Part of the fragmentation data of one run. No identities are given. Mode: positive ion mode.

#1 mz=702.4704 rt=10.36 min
702.4721: 1.000; 226.9505: 0.600; 699.4171: 0.430; 698.9957: 0.318; 699.4948: 0.241; 158.9663: 0.190; 700.4230: 0.176; 184.0747: 0.149; 362.9264: 0.112; 699.9949: 0.104; 700.5307: 0.054

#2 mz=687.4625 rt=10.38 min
687.4644: 1.000; 226.9503: 0.071; 685.4471: 0.071; 216.9209: 0.067

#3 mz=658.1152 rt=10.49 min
658.1154: 1.000; 283.2671: 0.252; 655.4943: 0.209; 284.2708: 0.159; 311.2969: 0.141; 656.5054: 0.128; 655.5850: 0.105; 297.2828: 0.078; 255.2374: 0.065

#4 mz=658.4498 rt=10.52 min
658.4487: 1.000; 655.4814: 0.105; 311.2953: 0.087; 655.6086: 0.081; 656.5002: 0.076; 284.2664: 0.063; 298.2872: 0.055; 158.9645: 0.046; 297.2795: 0.044; 216.9250: 0.042; 269.2453: 0.038; 226.9537: 0.035; 252.8763: 0.034; 312.3026: 0.034

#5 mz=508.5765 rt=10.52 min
508.5824: 1.000; 506.5680: 0.055

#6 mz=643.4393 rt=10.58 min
643.4383: 1.000; 283.2631: 0.910; 311.2980: 0.315; 255.2329: 0.307; 640.5875: 0.307; 641.5950: 0.198; 284.2684: 0.165; 226.9544: 0.071; 256.2339: 0.060; 641.4213: 0.058; 312.3039: 0.052; 285.2853: 0.046; 641.5153: 0.046

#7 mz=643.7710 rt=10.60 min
643.7719: 1.000; 283.2639: 0.598; 255.2314: 0.224; 311.2960: 0.190; 284.2684: 0.165; 641.5904: 0.160; 640.5870: 0.115; 641.4178: 0.055; 256.2365: 0.048; 158.9651: 0.047; 312.3023: 0.037; 297.2777: 0.032; 216.9199: 0.031

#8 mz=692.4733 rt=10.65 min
692.4711: 1.000; 226.9513: 0.296; 216.9257: 0.175; 158.9634: 0.113; 309.2746: 0.106; 265.9651: 0.089; 352.9010: 0.051; 218.9203: 0.050

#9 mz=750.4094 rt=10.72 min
709.3809: 1.000; 711.3823: 0.513; 710.3845: 0.473; 712.3831: 0.191; 713.3845: 0.026; 226.9512: 0.024; 361.2767: 0.023

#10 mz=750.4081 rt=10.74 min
709.3817: 1.000; 711.3824: 0.503; 710.3858: 0.468; 712.3840: 0.171; 713.3812: 0.042

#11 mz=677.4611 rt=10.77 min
677.4600: 1.000; 226.9538: 0.306; 265.9609: 0.195; 129.9875: 0.152; 675.4430: 0.095; 158.9668: 0.072; 539.4421: 0.064; 90.9747: 0.056

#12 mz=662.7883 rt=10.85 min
662.7864: 1.000; 226.9532: 0.147; 158.9645: 0.126; 283.2669: 0.111; 265.9641: 0.072; 309.2765: 0.063; 311.2939: 0.051; 90.9771: 0.049

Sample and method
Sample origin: Mus musculus
Acquired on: impact
Preparation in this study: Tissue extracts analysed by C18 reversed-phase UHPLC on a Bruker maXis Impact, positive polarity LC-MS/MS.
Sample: treatment: Trichomonas colonization; method: C18 RP-UHPLC positive maXis Impact; material: cervix
